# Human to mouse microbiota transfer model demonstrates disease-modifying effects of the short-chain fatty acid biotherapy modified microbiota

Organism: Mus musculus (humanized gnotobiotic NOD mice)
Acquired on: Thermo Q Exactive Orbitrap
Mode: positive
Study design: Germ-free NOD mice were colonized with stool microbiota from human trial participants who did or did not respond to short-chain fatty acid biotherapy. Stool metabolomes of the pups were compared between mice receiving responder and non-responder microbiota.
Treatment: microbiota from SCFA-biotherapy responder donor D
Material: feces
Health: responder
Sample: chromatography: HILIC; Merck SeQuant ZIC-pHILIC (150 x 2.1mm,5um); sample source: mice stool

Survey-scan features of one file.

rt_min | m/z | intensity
12.80 | 384.1529 | 1.0e6
12.80 | 411.2606 | 9.6e5
12.81 | 210.1130 | 2.7e6
12.83 | 381.1653 | 1.5e6
12.83 | 375.1400 | 1.4e6
12.83 | 234.1088 | 1.4e6
12.83 | 349.1616 | 1.0e6
12.84 | 411.2243 | 3.2e6
12.84 | 258.0862 | 2.3e6
12.84 | 143.0818 | 2.2e6
12.84 | 349.1114 | 2.0e6
12.84 | 226.0824 | 1.7e6
12.84 | 275.0743 | 1.4e6
12.86 | 255.1456 | 1.7e6
12.86 | 375.1763 | 1.3e6
12.86 | 267.0978 | 1.3e6
12.86 | 221.1220 | 1.2e6
12.86 | 317.2189 | 1.1e6
12.86 | 248.1497 | 1.1e6
12.86 | 238.1288 | 1.0e6
12.87 | 174.0876 | 4.2e6
12.87 | 337.1622 | 1.9e6
12.87 | 184.0722 | 1.5e6
12.87 | 425.2401 | 1.5e6
12.87 | 344.1937 | 1.4e6
12.87 | 321.1298 | 1.3e6
12.89 | 215.1032 | 1.9e6
12.89 | 243.0973 | 1.5e6
12.89 | 210.0978 | 1.4e6
12.89 | 355.1500 | 1.1e6
12.89 | 303.1555 | 9.6e5
12.90 | 192.0872 | 5.1e6
12.90 | 391.1870 | 2.6e6
12.90 | 292.1392 | 2.5e6
12.90 | 160.1446 | 2.4e6
12.90 | 248.1246 | 1.5e6
12.90 | 344.1341 | 1.1e6
12.90 | 182.0561 | 1.1e6
12.92 | 246.0976 | 2.6e6
12.92 | 314.1708 | 1.2e6
12.92 | 331.1149 | 1.1e6
12.92 | 272.0757 | 1.1e6
12.93 | 269.1130 | 2.5e6
12.93 | 350.0963 | 2.4e6
12.93 | 208.1814 | 2.3e6
12.93 | 343.1118 | 1.5e6
12.93 | 237.0975 | 1.3e6
12.93 | 281.6352 | 1.2e6
12.95 | 256.1179 | 2.3e6
12.95 | 161.1309 | 1.8e6
12.95 | 356.1566 | 1.4e6
12.95 | 253.1182 | 1.1e6
12.96 | 146.1082 | 2.7e6
12.96 | 160.1224 | 2.6e6
12.96 | 146.1335 | 2.2e6
12.98 | 282.1199 | 2.7e6
12.98 | 273.1082 | 2.1e6
12.98 | 332.1936 | 2.1e6
12.98 | 260.0883 | 2.0e6
12.98 | 147.1152 | 1.8e6
12.98 | 297.1188 | 1.8e6
12.98 | 160.1139 | 1.5e6
12.98 | 285.1277 | 1.4e6
12.99 | 275.1367 | 2.6e6
12.99 | 160.1556 | 1.6e6
12.99 | 353.1705 | 1.3e6
12.99 | 564.2136 | 1.2e6
13.01 | 345.0463 | 3.6e6
13.01 | 330.1160 | 3.2e6
13.01 | 160.1475 | 3.1e6
13.01 | 319.1624 | 1.8e6
13.01 | 439.1876 | 1.8e6
13.01 | 492.1698 | 1.6e6
13.01 | 365.2020 | 1.6e6
13.01 | 470.1877 | 1.6e6
13.01 | 265.1118 | 1.5e6
13.01 | 341.1338 | 1.1e6
13.02 | 347.0956 | 4.5e6
13.02 | 475.3262 | 3.9e6
13.02 | 324.1302 | 2.1e6
13.02 | 119.0493 | 1.6e6
13.02 | 248.0274 | 1.5e6
13.02 | 147.0442 | 1.4e6
13.02 | 367.0282 | 1.3e6
13.02 | 160.1156 | 1.2e6
13.02 | 351.2511 | 1.1e6
13.04 | 123.0443 | 2.5e6
13.04 | 203.1032 | 2.4e6
13.04 | 202.1081 | 2.1e6
13.04 | 569.1696 | 2.0e6
13.04 | 218.1393 | 1.9e6
13.04 | 204.0638 | 1.8e6
13.04 | 348.1268 | 1.3e6
13.04 | 147.0768 | 1.2e6
13.04 | 400.2184 | 9.9e5
13.05 | 308.1350 | 4.9e6
13.05 | 192.1090 | 4.1e6
13.05 | 161.0924 | 2.6e6
13.05 | 226.0459 | 2.1e6
13.05 | 298.1018 | 1.9e6
13.05 | 352.1603 | 1.3e6
13.05 | 343.1628 | 1.1e6
13.05 | 348.1443 | 1.1e6
13.07 | 260.1128 | 3.6e6
13.07 | 188.1034 | 2.7e6
13.07 | 346.1116 | 1.2e6
13.07 | 324.0679 | 1.0e6
13.09 | 146.1409 | 1.7e6
13.10 | 260.1495 | 1.7e6
13.10 | 144.1023 | 1.3e6
13.10 | 329.0844 | 1.1e6
13.12 | 220.0821 | 4.3e6
13.13 | 231.0979 | 2.1e6
13.13 | 418.1974 | 1.4e6
13.13 | 345.1785 | 1.2e6
13.15 | 281.1503 | 4.8e6
13.15 | 216.0873 | 4.4e6
13.15 | 314.1091 | 4.1e6
13.16 | 247.1293 | 4.2e6
13.16 | 225.0374 | 1.7e6
13.16 | 435.0553 | 1.1e6
13.18 | 274.1882 | 3.0e6
13.18 | 408.1180 | 2.1e6
13.18 | 415.1712 | 1.2e6
13.19 | 390.1072 | 2.4e6
13.19 | 336.0917 | 1.2e6
13.19 | 246.0613 | 1.1e6
13.21 | 172.0674 | 1.6e6
13.21 | 413.0731 | 1.2e6
13.22 | 357.1787 | 4.6e6
13.22 | 301.1030 | 2.0e6
13.22 | 244.1184 | 1.4e6
13.22 | 206.1394 | 1.3e6
13.22 | 313.1156 | 1.2e6
13.24 | 239.1508 | 2.2e6
13.24 | 188.0358 | 2.1e6
13.24 | 180.0777 | 1.4e6
13.24 | 187.0720 | 1.2e6
13.24 | 302.0870 | 1.0e6
13.25 | 347.1247 | 2.5e6
13.25 | 259.1402 | 1.1e6
13.27 | 380.1817 | 2.1e6
13.27 | 394.7174 | 1.6e6
13.27 | 701.2111 | 1.4e6
13.27 | 321.1482 | 1.3e6
13.27 | 290.1508 | 1.3e6
13.28 | 190.1192 | 3.8e6
13.28 | 256.0934 | 2.4e6
13.28 | 197.0906 | 1.9e6
13.30 | 287.1239 | 3.4e6
13.30 | 374.2400 | 2.2e6
13.30 | 292.1034 | 2.0e6
13.30 | 286.1765 | 1.6e6
13.30 | 227.0644 | 1.5e6
13.30 | 329.1473 | 1.1e6
13.31 | 267.1348 | 3.4e6
13.31 | 246.1817 | 3.2e6
13.31 | 253.1552 | 1.7e6
13.31 | 280.2125 | 1.1e6
13.34 | 316.1587 | 1.2e6
13.36 | 194.1030 | 3.6e6
13.36 | 335.1350 | 1.6e6
13.36 | 217.1553 | 1.4e6
13.36 | 233.0639 | 1.3e6
13.36 | 311.1213 | 1.1e6
13.36 | 362.1443 | 1.1e6
13.37 | 248.1134 | 4.9e6
13.37 | 464.2529 | 1.2e6
13.37 | 401.1676 | 9.6e5
13.39 | 332.0957 | 3.2e6
13.39 | 366.0644 | 2.0e6
13.40 | 296.0997 | 2.2e6
13.40 | 287.0995 | 1.3e6
13.40 | 211.6060 | 1.3e6
13.40 | 246.1343 | 1.2e6
13.40 | 368.0614 | 1.1e6
13.42 | 192.1237 | 5.2e6
13.42 | 314.1464 | 1.7e6
13.42 | 347.1573 | 1.0e6
13.45 | 351.1577 | 1.9e6
13.45 | 401.2041 | 1.1e6
13.47 | 255.1458 | 5.0e6
13.47 | 399.2607 | 1.7e6
13.47 | 351.1292 | 1.3e6
13.48 | 402.1513 | 2.2e6
13.48 | 326.1461 | 1.7e6
13.48 | 294.1448 | 1.5e6
13.48 | 158.0928 | 9.8e5
13.50 | 442.1437 | 1.3e6
13.50 | 354.2027 | 1.2e6
13.51 | 319.1509 | 3.3e6
13.51 | 275.1607 | 2.3e6
13.51 | 436.2410 | 1.8e6
13.51 | 272.1609 | 1.6e6
13.51 | 305.1539 | 1.6e6
13.51 | 346.1974 | 1.3e6
13.51 | 292.1538 | 1.2e6
13.51 | 177.5985 | 1.1e6
13.51 | 149.1289 | 1.1e6
13.53 | 273.1449 | 4.3e6
